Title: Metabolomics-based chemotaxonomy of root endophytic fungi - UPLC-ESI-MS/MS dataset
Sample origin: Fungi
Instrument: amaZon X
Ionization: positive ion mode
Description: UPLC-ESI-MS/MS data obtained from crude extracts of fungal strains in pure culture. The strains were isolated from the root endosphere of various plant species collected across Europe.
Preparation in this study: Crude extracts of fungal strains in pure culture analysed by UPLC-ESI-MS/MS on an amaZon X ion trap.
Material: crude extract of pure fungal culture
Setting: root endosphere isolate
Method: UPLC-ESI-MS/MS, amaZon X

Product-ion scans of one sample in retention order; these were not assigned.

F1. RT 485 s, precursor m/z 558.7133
{[220.9904, 47] [243.1451, 61] [261.8615, 97] [262.0251, 87] [262.9231, 46] [289.0398, 50] [305.9946, 94] [307.0375, 145] [308.0467, 999] [309.0610, 138] [317.9905, 49] [333.1591, 117] [353.1314, 57] [377.0978, 47] [428.2267, 47] [430.1291, 55] [431.0552, 67] [432.1642, 51] [433.1103, 117] [434.1829, 54] [441.1133, 50] [459.1894, 93] [471.1571, 51] [489.8702, 62] [497.0378, 137] [514.0485, 80] [514.3005, 62] [521.5135, 48] [522.1637, 62] [524.1000, 85] [539.1064, 89] [540.1927, 119] [541.2428, 135] [542.0358, 70] [549.3680, 48] [550.1538, 57]}

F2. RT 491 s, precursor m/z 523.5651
{[185.1371, 25] [233.1685, 61] [261.0828, 51] [283.0855, 40] [311.0753, 94] [312.0696, 26] [315.1864, 80] [359.8103, 47] [360.1568, 323] [360.9577, 25] [361.2030, 40] [365.1320, 25] [376.2014, 128] [379.1782, 66] [409.4289, 28] [410.1677, 529] [411.0954, 132] [412.2597, 23] [424.1441, 619] [425.1580, 207] [426.2277, 21] [438.1833, 33] [478.2041, 232] [479.0367, 48] [479.2653, 27] [495.2284, 999] [495.8985, 20] [496.2100, 324] [505.1611, 42]}

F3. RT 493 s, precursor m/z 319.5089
{[124.9906, 27] [136.1351, 29] [141.0532, 52] [151.1581, 59] [152.0531, 43] [156.1155, 47] [165.1171, 35] [172.9906, 35] [183.1444, 280] [184.1357, 62] [198.9634, 34] [203.0863, 38] [205.9592, 39] [217.2045, 34] [219.0470, 42] [231.0579, 216] [231.9637, 35] [233.1781, 53] [238.2114, 26] [249.0254, 67] [255.1154, 36] [256.0218, 47] [256.9954, 39] [257.2631, 29] [262.9906, 28] [264.9914, 30] [266.9793, 98] [275.2346, 30] [277.0845, 38] [283.0942, 647] [284.0620, 56] [285.1785, 33] [300.2678, 101] [301.0714, 999] [302.0856, 233] [303.1442, 62]}

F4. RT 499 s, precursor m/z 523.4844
{[233.1092, 68] [261.0309, 55] [263.1035, 43] [311.0981, 108] [312.0655, 68] [318.1928, 46] [331.1516, 50] [335.2118, 82] [336.1741, 60] [338.0577, 45] [360.1410, 299] [360.9990, 70] [361.2150, 43] [376.1273, 137] [380.1362, 51] [388.0160, 77] [409.2731, 42] [410.0987, 521] [411.1110, 131] [423.4384, 90] [424.1683, 600] [425.1381, 194] [426.1497, 43] [438.0962, 44] [465.2342, 51] [477.2880, 47] [478.1969, 293] [479.1425, 112] [487.2681, 72] [495.2567, 999] [496.2688, 215] [504.2263, 114] [505.0696, 83] [505.2596, 45] [506.2534, 156] [507.3176, 106]}

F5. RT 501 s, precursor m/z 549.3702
{[431.0707, 76] [444.0571, 21] [445.0957, 38] [447.0186, 44] [448.1106, 25] [459.0869, 75] [473.0817, 150] [474.0959, 54] [475.1364, 27] [485.1451, 29] [486.0353, 51] [487.0158, 21] [489.0258, 108] [490.0525, 61] [491.0584, 45] [499.0811, 28] [501.1173, 98] [515.1520, 29] [516.0662, 158] [517.0592, 999] [518.0712, 362] [519.0845, 166] [530.0928, 23] [531.2164, 47] [532.2159, 32] [533.1532, 98]}

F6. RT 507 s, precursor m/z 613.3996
{[261.1448, 119] [323.0696, 199] [330.9947, 89] [366.0517, 77] [367.1087, 81] [369.1690, 81] [431.0814, 128] [432.1481, 73] [433.9931, 75] [445.0387, 189] [447.1025, 587] [448.1383, 208] [459.0466, 97] [461.0974, 87] [465.1102, 77] [473.0985, 87] [474.0880, 85] [475.0294, 110] [477.1765, 96] [482.9808, 81] [490.0583, 99] [491.1051, 999] [492.1583, 244] [521.0661, 130] [544.1057, 70] [550.2984, 76] [565.9840, 128] [567.3348, 90] [579.0612, 75] [581.0623, 180] [583.2025, 93] [593.9341, 125] [594.3137, 225] [595.1056, 755] [596.2559, 237] [597.1985, 111]}

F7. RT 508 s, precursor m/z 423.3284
{[169.0113, 87] [206.2126, 67] [223.0541, 408] [224.1109, 133] [248.0697, 78] [251.0536, 85] [267.1436, 85] [277.1158, 399] [278.0848, 108] [279.1273, 117] [283.1635, 191] [293.0941, 119] [295.2302, 154] [309.1368, 125] [313.0803, 71] [319.1676, 121] [337.0670, 72] [338.2308, 97] [346.1835, 118] [348.0851, 86] [349.1285, 85] [350.9753, 100] [353.1020, 125] [369.1490, 999] [370.1316, 246] [371.0732, 97] [377.2794, 94] [384.2080, 73] [386.2094, 135] [387.1360, 92] [403.2364, 258] [404.2346, 391] [405.2176, 657] [406.2254, 323] [407.1997, 120] [410.0497, 88]}

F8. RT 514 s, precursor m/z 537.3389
{[233.0851, 72] [261.1937, 58] [262.1018, 28] [277.0457, 26] [283.1086, 42] [311.1403, 74] [329.2243, 30] [374.1526, 210] [375.2400, 66] [379.1841, 84] [380.1376, 22] [390.1790, 88] [391.0963, 24] [402.2072, 30] [422.9713, 26] [424.1518, 999] [425.1517, 268] [452.1487, 30] [492.2537, 185] [493.2124, 67] [508.6552, 23] [509.2421, 905] [510.1992, 272]}

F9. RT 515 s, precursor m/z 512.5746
{[236.1151, 105] [237.0838, 26] [333.9613, 22] [379.9637, 56] [389.0852, 21] [412.2133, 65] [477.2890, 34] [493.1046, 36] [493.3123, 26] [494.2803, 999] [495.2844, 287] [496.3199, 287]}

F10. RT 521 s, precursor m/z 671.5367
{[399.0775, 28] [427.0725, 40] [429.0844, 27] [431.0338, 474] [432.0862, 173] [433.0116, 27] [441.0775, 53] [442.2330, 29] [443.1316, 49] [443.9994, 35] [445.0635, 413] [446.0806, 135] [459.0724, 358] [460.0190, 107] [469.0962, 81] [470.1159, 56] [473.0948, 312] [474.1085, 136] [475.0616, 150] [483.1880, 95] [485.1331, 59] [491.0717, 112] [492.0898, 30] [501.0786, 927] [502.0791, 262] [515.1044, 129] [517.1605, 39] [518.9352, 28] [533.1073, 999] [534.0903, 149] [535.0498, 53] [551.1634, 94] [638.3452, 33] [639.0668, 719] [640.0591, 109] [641.0168, 31]}

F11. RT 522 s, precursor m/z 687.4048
{[399.0089, 31] [431.0843, 610] [432.1008, 170] [433.0923, 46] [441.1403, 59] [442.1607, 29] [442.9920, 40] [444.0218, 39] [445.0977, 565] [446.0806, 200] [446.9852, 27] [459.0367, 500] [460.0111, 153] [469.0688, 101] [471.0720, 34] [472.0396, 27] [473.1030, 557] [474.0851, 149] [475.0925, 121] [476.0043, 29] [483.0962, 134] [484.1132, 45] [485.0581, 120] [486.0308, 44] [491.1005, 141] [501.1127, 616] [502.1300, 262] [503.2029, 44] [515.0604, 140] [516.1348, 80] [533.1136, 999] [534.0961, 293] [535.0255, 30] [654.0183, 116] [655.0833, 135] [656.0939, 51]}

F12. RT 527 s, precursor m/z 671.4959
{[431.0883, 532] [432.0875, 112] [441.0848, 108] [443.0930, 48] [445.1123, 479] [446.1362, 161] [459.0793, 361] [460.0555, 123] [469.0099, 61] [471.0322, 40] [473.0925, 350] [474.1074, 183] [475.0910, 89] [476.0698, 65] [477.0420, 39] [483.1437, 47] [485.1491, 122] [491.0926, 81] [492.0553, 38] [499.1443, 49] [500.0989, 58] [501.0765, 796] [502.1021, 302] [503.1155, 56] [515.0710, 164] [516.1509, 49] [519.1855, 82] [533.1145, 999] [534.0802, 244] [549.1088, 66] [551.1299, 111] [552.1455, 57] [638.1105, 87] [639.0513, 664] [640.0732, 218] [641.0794, 38]}

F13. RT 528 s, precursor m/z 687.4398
{[431.0641, 429] [432.0381, 138] [441.1196, 44] [443.0846, 42] [445.1107, 431] [446.0820, 185] [447.1691, 43] [459.0226, 370] [460.0741, 128] [461.0581, 48] [468.9093, 35] [470.3173, 43] [473.1074, 391] [474.0837, 94] [475.0369, 109] [483.0856, 107] [485.0593, 73] [491.1071, 79] [492.0832, 38] [493.1639, 74] [501.0765, 516] [502.0533, 250] [515.1072, 174] [516.1288, 46] [521.7338, 60] [533.0739, 999] [534.0392, 237] [643.0418, 38] [654.1288, 77] [655.0508, 151] [667.0499, 52] [667.3839, 46] [668.0043, 39] [669.0139, 42] [669.3155, 47] [670.3280, 112]}

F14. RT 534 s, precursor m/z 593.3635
{[431.0430, 652] [432.0471, 195] [433.2522, 59] [441.0793, 142] [443.1011, 52] [445.0497, 729] [446.1572, 195] [447.1343, 40] [457.1228, 61] [459.0713, 409] [460.0724, 86] [469.0494, 88] [473.0671, 549] [474.1217, 141] [475.0440, 117] [483.0890, 134] [484.0367, 86] [485.0740, 148] [486.0848, 44] [487.1075, 39] [491.0789, 113] [492.1537, 47] [501.0998, 999] [502.0847, 353] [503.1152, 55] [515.0702, 223] [516.0939, 68] [533.1179, 932] [534.1101, 185] [535.0820, 50] [546.0153, 68] [547.0712, 37] [560.0901, 111] [561.1011, 471] [562.0844, 130] [575.1031, 53]}

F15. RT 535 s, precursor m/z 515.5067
{[165.0804, 92] [192.0731, 99] [209.0711, 67] [219.0529, 73] [225.0216, 66] [240.9518, 71] [265.0533, 68] [266.9594, 60] [284.8352, 108] [289.1130, 123] [307.1154, 119] [340.1229, 92] [353.7408, 73] [372.2724, 63] [385.0844, 98] [396.1568, 77] [401.1157, 66] [405.2278, 248] [415.0893, 68] [447.0635, 81] [454.1781, 101] [455.9998, 165] [457.0360, 70] [459.1972, 69] [475.7719, 143] [486.1227, 131] [487.1951, 999] [488.0834, 89] [488.3543, 106] [489.4905, 66] [495.5218, 58] [496.3120, 362] [497.3086, 272] [498.0809, 64] [498.3890, 190] [499.3497, 142]}

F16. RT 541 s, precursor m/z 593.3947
{[412.2570, 90] [425.1541, 133] [431.0840, 583] [432.0947, 271] [443.0898, 74] [445.0993, 860] [446.0726, 204] [459.0462, 522] [460.1244, 198] [461.1031, 87] [469.1161, 111] [470.1339, 71] [473.1176, 512] [474.0892, 132] [475.1327, 136] [476.2108, 87] [483.0671, 270] [485.2509, 112] [491.0317, 128] [501.0578, 962] [502.0771, 311] [503.0873, 203] [515.1234, 241] [533.1044, 999] [534.1017, 376] [545.9687, 101] [547.0905, 90] [548.1138, 68] [558.0365, 123] [560.0500, 158] [561.0884, 689] [562.1219, 119] [574.2545, 143] [575.2931, 214] [576.2522, 213] [577.2222, 218]}

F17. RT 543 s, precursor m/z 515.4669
{[236.1337, 165] [309.1137, 87] [316.1295, 68] [328.9473, 88] [333.1210, 171] [341.0883, 141] [351.1769, 249] [352.1567, 175] [359.3540, 63] [371.0193, 85] [372.1693, 162] [379.9722, 78] [384.2739, 85] [387.1948, 75] [396.0988, 87] [402.3306, 75] [403.1825, 299] [405.2173, 520] [415.3528, 61] [444.1518, 71] [455.1098, 89] [468.0775, 90] [469.0508, 88] [477.1826, 110] [478.3062, 107] [480.2578, 101] [486.2502, 60] [487.2141, 401] [488.1903, 102] [489.0582, 100] [495.2168, 666] [496.2964, 999] [497.2635, 667] [498.2854, 374] [499.3253, 172] [505.2409, 72]}

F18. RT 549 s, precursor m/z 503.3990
{[168.9756, 355] [210.0646, 171] [212.9896, 152] [229.1129, 168] [257.0283, 314] [275.0403, 167] [301.0522, 418] [302.0685, 102] [316.2014, 999] [317.2813, 157] [318.2349, 399] [319.0512, 131] [345.0558, 203] [356.3572, 367] [357.3397, 112] [361.0708, 90] [363.0669, 492] [363.9776, 97] [389.1856, 100] [398.1044, 93] [401.2907, 95] [404.0743, 103] [413.1010, 105] [415.1285, 200] [431.0965, 146] [457.1290, 108] [467.2746, 135] [473.0134, 188] [483.8516, 152] [484.1454, 233] [484.3263, 126] [485.1208, 210] [486.1224, 147] [486.3351, 110] [487.2286, 178] [494.4032, 139]}

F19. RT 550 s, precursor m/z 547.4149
{[168.9819, 81] [177.0625, 86] [185.1112, 100] [213.0217, 117] [253.0450, 42] [257.0815, 120] [295.1782, 51] [301.1415, 154] [318.2446, 40] [334.2113, 42] [338.0622, 53] [344.9986, 137] [389.1522, 110] [407.1323, 192] [428.1781, 51] [429.3777, 51] [431.0175, 781] [431.9950, 306] [433.0271, 48] [441.2481, 95] [445.0960, 57] [455.0392, 278] [458.0775, 48] [475.1083, 75] [477.8047, 43] [480.0852, 41] [496.7097, 71] [514.4907, 44] [515.0599, 999] [516.0286, 200] [519.0359, 344] [519.1586, 48] [520.1050, 114] [528.2498, 73] [529.1495, 71] [530.1499, 77]}

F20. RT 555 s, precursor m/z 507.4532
{[185.1455, 23] [219.1550, 29] [233.1082, 37] [247.1008, 36] [261.1077, 32] [267.0831, 28] [295.1095, 88] [296.1042, 32] [315.1526, 79] [316.1436, 31] [349.1905, 63] [360.2006, 425] [361.0054, 53] [361.2251, 48] [363.1701, 43] [388.2129, 22] [394.1346, 684] [395.2022, 126] [408.1378, 448] [409.1346, 120] [422.2227, 21] [436.2796, 21] [447.0005, 22] [462.2243, 217] [463.2141, 51] [478.5846, 36] [479.2361, 999] [480.2086, 284] [481.2021, 28] [491.0491, 81]}

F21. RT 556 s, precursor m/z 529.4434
{[172.1156, 32] [189.1471, 49] [195.1466, 32] [251.8658, 36] [255.9905, 38] [317.0559, 35] [318.0848, 31] [341.0863, 32] [345.0117, 35] [354.1610, 108] [355.4311, 38] [381.2304, 33] [388.1740, 59] [389.3042, 75] [394.2718, 31] [398.2298, 77] [400.2574, 38] [402.1250, 31] [410.1635, 77] [430.2167, 66] [443.9820, 33] [458.1152, 61] [467.1471, 61] [482.0771, 35] [483.1946, 39] [485.1527, 33] [493.1383, 35] [495.2710, 50] [501.2557, 999] [502.1776, 166] [503.1498, 45] [509.2706, 59] [510.0422, 49] [511.2531, 43] [512.1096, 34] [512.2878, 31]}

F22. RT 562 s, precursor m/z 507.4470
{[219.0722, 21] [233.1020, 58] [247.1265, 36] [261.0915, 44] [267.1512, 32] [295.1027, 94] [315.1244, 50] [316.1320, 38] [320.0992, 24] [320.2940, 22] [349.1473, 22] [359.7955, 39] [360.1658, 335] [361.2240, 47] [363.1930, 54] [394.1794, 463] [395.2071, 126] [408.1787, 503] [409.1665, 106] [462.2619, 149] [463.2259, 73] [479.2282, 999] [480.2457, 249] [481.2210, 24] [489.1747, 38]}

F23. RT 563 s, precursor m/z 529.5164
{[186.9255, 57] [198.9668, 63] [215.9907, 45] [235.0506, 77] [282.1180, 45] [311.1207, 52] [317.0786, 89] [342.2716, 50] [353.8254, 47] [354.1338, 228] [392.2415, 50] [402.1471, 45] [410.1896, 178] [411.2137, 80] [411.3835, 50] [412.2137, 38] [415.3049, 56] [419.9591, 38] [429.1924, 72] [431.1156, 68] [441.2733, 53] [446.4282, 52] [458.0709, 47] [467.1803, 90] [468.3960, 52] [471.3030, 46] [484.8344, 43] [498.2899, 55] [501.2326, 999] [502.2231, 201] [503.0248, 59] [510.1458, 74] [511.2433, 262] [512.3057, 70] [513.3573, 73] [518.3348, 50]}

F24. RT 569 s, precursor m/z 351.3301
{[121.0918, 148] [131.0876, 57] [133.1289, 118] [135.1521, 544] [145.0737, 135] [149.0567, 58] [151.1757, 69] [163.1475, 256] [167.0765, 76] [173.1032, 158] [177.1807, 83] [179.0842, 556] [180.1950, 145] [181.0768, 999] [182.0978, 136] [189.1212, 75] [199.0988, 219] [203.1578, 89] [209.0168, 112] [213.0994, 106] [217.1832, 50] [221.0650, 94] [222.1446, 52] [227.1125, 201] [241.1690, 154] [259.1616, 208] [269.2493, 55] [270.1554, 52] [277.1784, 654] [278.1579, 135] [287.1647, 65] [305.1562, 115] [331.2465, 164] [332.1592, 69] [333.1690, 561] [334.1937, 113]}

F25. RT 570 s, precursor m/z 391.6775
{[268.1250, 73] [279.1591, 140] [291.0060, 31] [299.2415, 78] [300.2029, 30] [301.1619, 52] [303.1277, 30] [313.2091, 21] [315.2877, 45] [316.2322, 113] [317.1771, 59] [318.3180, 21] [321.2189, 63] [328.2329, 79] [329.2065, 51] [330.2052, 26] [336.1245, 42] [338.1205, 29] [344.2054, 47] [345.2373, 277] [346.2148, 118] [347.2813, 171] [348.3120, 23] [349.2688, 32] [355.2245, 146] [356.1603, 67] [364.2276, 29] [371.1703, 54] [372.2697, 270] [373.1962, 999] [374.1819, 360] [375.1974, 156] [376.0217, 39] [384.2718, 23]}

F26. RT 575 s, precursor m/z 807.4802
{[441.0737, 73] [443.0873, 28] [444.0665, 29] [451.0670, 33] [454.0777, 35] [455.0470, 34] [457.0632, 53] [459.0598, 84] [467.1025, 91] [468.0520, 97] [469.0134, 41] [472.0902, 36] [473.0905, 167] [474.1039, 65] [475.1305, 37] [482.1333, 55] [483.0746, 999] [484.1053, 312] [485.1148, 828] [486.0810, 291] [501.0782, 59] [502.0370, 31] [515.0919, 380] [516.1477, 145] [533.1108, 583] [534.1289, 148] [653.0600, 129] [654.1314, 62] [669.1039, 238] [670.0396, 44] [687.1219, 50] [688.0877, 22]}

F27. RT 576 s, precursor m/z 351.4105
{[107.0769, 73] [121.1437, 91] [131.0850, 64] [135.1415, 473] [136.1338, 82] [145.1263, 188] [149.0916, 100] [151.1401, 103] [161.1748, 152] [163.1019, 392] [167.1332, 79] [171.1497, 73] [175.1388, 147] [179.0946, 70] [181.0799, 847] [182.1354, 72] [185.1944, 74] [189.1307, 71] [191.1159, 83] [199.1363, 213] [200.0228, 82] [203.1144, 114] [209.1103, 152] [221.2148, 78] [227.0149, 254] [228.2287, 74] [231.1822, 101] [241.0803, 141] [245.0561, 96] [259.1974, 289] [277.1708, 999] [278.1579, 227] [305.2533, 147] [306.2109, 72] [333.2128, 630] [334.2174, 155]}

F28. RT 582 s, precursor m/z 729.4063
{[431.0412, 34] [441.0915, 102] [442.0496, 56] [443.0883, 62] [451.1123, 42] [455.1257, 24] [457.1217, 35] [459.0821, 114] [460.0168, 82] [468.1070, 41] [469.1065, 66] [473.0783, 187] [474.0712, 100] [475.0598, 47] [483.0854, 944] [484.1018, 394] [485.1136, 999] [486.1237, 323] [487.1548, 50] [501.0930, 288] [502.0615, 34] [515.1309, 595] [516.1042, 130] [533.0974, 460] [534.0620, 117] [575.0847, 446] [576.1208, 85] [577.1196, 28] [669.0826, 142] [670.0021, 43]}

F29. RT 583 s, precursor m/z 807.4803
{[441.0318, 85] [442.0309, 34] [443.0261, 46] [444.0960, 29] [452.1327, 28] [459.1193, 51] [467.0733, 87] [468.1307, 53] [469.1649, 36] [473.0702, 221] [474.0775, 118] [475.0504, 46] [482.0552, 117] [483.0963, 999] [484.1115, 374] [485.1159, 866] [486.1130, 261] [487.0621, 31] [501.0936, 104] [502.1348, 49] [515.0746, 391] [516.0782, 116] [533.1055, 575] [534.1418, 153] [548.1589, 29] [653.1028, 220] [654.0401, 74] [669.0868, 200] [670.0881, 52] [685.1508, 41] [687.1210, 54] [688.1321, 39] [786.8455, 33] [787.3033, 65] [788.5054, 41] [789.0931, 29]}

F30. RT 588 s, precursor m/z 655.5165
{[431.0611, 619] [432.0312, 214] [433.0154, 34] [441.1121, 94] [442.1385, 36] [443.0885, 63] [444.0886, 41] [445.0719, 795] [446.1075, 137] [446.9967, 48] [459.0386, 368] [460.0070, 227] [461.0487, 36] [469.0622, 52] [470.0809, 33] [471.9913, 38] [473.1260, 498] [474.1284, 273] [475.0362, 122] [476.0976, 80] [483.1085, 203] [485.0742, 111] [491.0749, 135] [501.0469, 999] [502.0730, 292] [503.1821, 44] [515.0939, 237] [515.9330, 65] [533.1023, 907] [534.0659, 259] [534.9777, 45] [605.9345, 45] [622.1025, 73] [623.1053, 753] [624.0903, 134] [625.0371, 80]}

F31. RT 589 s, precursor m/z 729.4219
{[431.0992, 64] [441.0708, 102] [443.1451, 111] [451.0468, 82] [455.0748, 91] [457.0543, 76] [459.0752, 69] [467.0924, 325] [468.0732, 167] [469.0060, 91] [473.1008, 450] [474.0830, 121] [475.0726, 56] [482.0940, 305] [483.0772, 999] [484.0912, 312] [485.0930, 728] [486.0715, 240] [487.0946, 52] [500.0201, 46] [501.0977, 275] [502.0513, 52] [515.1061, 292] [516.1509, 130] [533.0729, 456] [534.1247, 206] [575.1022, 322] [576.1696, 62] [605.0532, 206] [606.0818, 45] [627.0475, 60] [669.0406, 117] [710.1579, 110] [710.4695, 47] [711.3139, 62] [712.2708, 48]}

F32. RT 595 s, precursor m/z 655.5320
{[341.2667, 100] [342.2586, 50] [431.0472, 651] [432.1082, 220] [441.1044, 94] [443.0714, 58] [445.1055, 599] [446.0656, 147] [455.0836, 51] [459.0911, 413] [460.0378, 122] [469.0503, 82] [473.1039, 694] [474.1047, 145] [475.1061, 166] [481.0321, 65] [483.0985, 276] [484.1021, 72] [485.1176, 200] [486.1243, 54] [491.0565, 98] [496.0532, 52] [501.0914, 999] [502.0989, 286] [503.1003, 76] [505.0581, 79] [507.0749, 57] [515.0773, 374] [516.0654, 88] [533.0977, 981] [534.0786, 246] [535.1385, 56] [597.0732, 591] [622.0483, 52] [623.0507, 596] [624.0604, 205]}

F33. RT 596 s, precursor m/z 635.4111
{[320.1852, 31] [337.1518, 30] [338.0753, 46] [370.1158, 29] [441.0259, 42] [442.0326, 42] [452.0944, 38] [459.0535, 68] [467.0956, 116] [468.0947, 51] [473.0880, 336] [474.0354, 63] [475.1411, 62] [482.0218, 95] [483.0812, 999] [484.0991, 361] [485.0997, 947] [486.1151, 310] [487.1603, 62] [500.0952, 67] [501.0669, 374] [502.0792, 123] [503.1097, 62] [515.0750, 443] [516.0820, 110] [517.1454, 46] [533.0806, 525] [534.0759, 167] [535.1119, 40] [556.3345, 34] [575.1016, 554] [576.0745, 165] [585.1780, 33] [588.1779, 30] [616.3437, 97] [618.3584, 47]}

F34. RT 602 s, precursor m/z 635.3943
{[318.2176, 78] [320.2296, 182] [336.2318, 72] [351.1365, 88] [431.1037, 178] [432.0455, 100] [445.0469, 78] [457.1677, 64] [459.0316, 173] [467.0676, 153] [468.1605, 76] [469.1546, 84] [472.0844, 62] [473.0493, 387] [474.0421, 119] [482.0469, 263] [483.1061, 937] [484.0612, 270] [485.1059, 999] [486.1246, 321] [500.1335, 114] [501.0764, 476] [502.0947, 108] [515.1171, 330] [516.2158, 122] [533.0614, 575] [534.1448, 191] [547.2596, 61] [575.1030, 461] [576.0964, 138] [577.2888, 299] [578.3989, 112] [603.1073, 132] [616.1859, 73] [617.3631, 80] [618.0609, 62]}

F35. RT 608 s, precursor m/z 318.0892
{[106.0494, 45] [118.1138, 97] [119.0413, 27] [128.0532, 330] [145.1709, 344] [150.9228, 53] [175.2094, 348] [185.1736, 63] [189.1469, 345] [195.0531, 191] [199.0535, 205] [205.0841, 276] [209.9589, 181] [218.9283, 174] [225.1467, 183] [249.2283, 651] [259.0842, 492] [262.0532, 169] [282.2917, 23] [288.1777, 185] [290.1472, 266] [299.1827, 999] [300.0456, 880] [301.1767, 250]}

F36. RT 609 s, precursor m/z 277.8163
{[105.1066, 42] [107.1186, 81] [109.0446, 46] [119.1029, 45] [121.1107, 93] [131.1195, 33] [133.1365, 63] [135.1148, 246] [137.1475, 37] [145.1065, 35] [147.1551, 40] [149.0995, 178] [151.1271, 43] [157.0353, 35] [159.0860, 56] [161.0844, 100] [163.1431, 106] [171.0443, 64] [173.0476, 35] [175.1080, 51] [177.1000, 43] [179.1548, 999] [180.1280, 70] [181.2214, 41] [185.0775, 48] [195.0981, 56] [199.1156, 33] [203.1087, 29] [213.1602, 48] [217.1895, 32] [221.1487, 100] [231.0973, 80] [235.1338, 93] [241.1059, 146] [259.1388, 362] [260.1650, 52]}

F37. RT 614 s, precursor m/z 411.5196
{[255.0684, 31] [269.0536, 28] [281.0930, 999] [282.0864, 182] [393.2074, 106] [394.2260, 27]}

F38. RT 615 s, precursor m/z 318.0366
{[105.9795, 79] [137.1469, 46] [145.1471, 22] [149.0529, 36] [159.0528, 41] [160.9587, 33] [162.0212, 22] [175.0922, 63] [178.1740, 50] [180.9421, 179] [187.1166, 75] [195.9905, 22] [199.1422, 66] [201.0526, 36] [206.1468, 45] [217.0522, 26] [234.9591, 25] [243.9593, 115] [245.2091, 76] [254.2408, 22] [273.1879, 50] [277.3346, 48] [280.2286, 145] [288.1470, 45] [298.2781, 157] [299.2686, 134] [300.2122, 999] [301.1066, 299] [307.1470, 57] [316.0529, 28]}

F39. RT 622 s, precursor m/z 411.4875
{[155.9725, 145] [183.1017, 44] [253.0314, 41] [255.1890, 70] [256.0145, 53] [266.0952, 77] [269.1086, 108] [281.0963, 999] [282.1332, 167] [308.1277, 61] [311.0163, 53] [313.1949, 60] [316.2666, 42] [321.0653, 52] [334.1217, 96] [334.3987, 68] [349.9137, 47] [351.1648, 195] [352.2567, 60] [353.1712, 105] [362.2166, 51] [364.2650, 134] [366.2085, 86] [369.1219, 92] [374.2220, 58] [379.1810, 62] [387.7015, 41] [388.7750, 82] [391.7712, 50] [392.2333, 261] [393.2477, 599] [394.2176, 195] [394.9116, 63] [395.1356, 47] [400.7405, 41] [408.8535, 43]}

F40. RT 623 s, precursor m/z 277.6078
{[107.0641, 65] [121.0745, 126] [133.0982, 116] [135.1559, 158] [137.1108, 67] [143.0784, 44] [145.0596, 66] [147.0820, 78] [149.0110, 999] [157.1224, 55] [159.0360, 86] [160.1150, 42] [161.1319, 176] [163.1404, 166] [171.0219, 78] [172.1782, 43] [177.1410, 60] [179.0316, 131] [181.0366, 49] [185.0818, 50] [188.9750, 47] [199.0549, 45] [203.0541, 48] [204.9270, 169] [207.1733, 87] [217.0986, 78] [221.0627, 42] [222.1178, 53] [231.1815, 69] [235.1091, 94] [241.1605, 595] [242.1718, 173] [243.2009, 59] [259.1566, 974] [260.1319, 178] [261.0009, 46]}
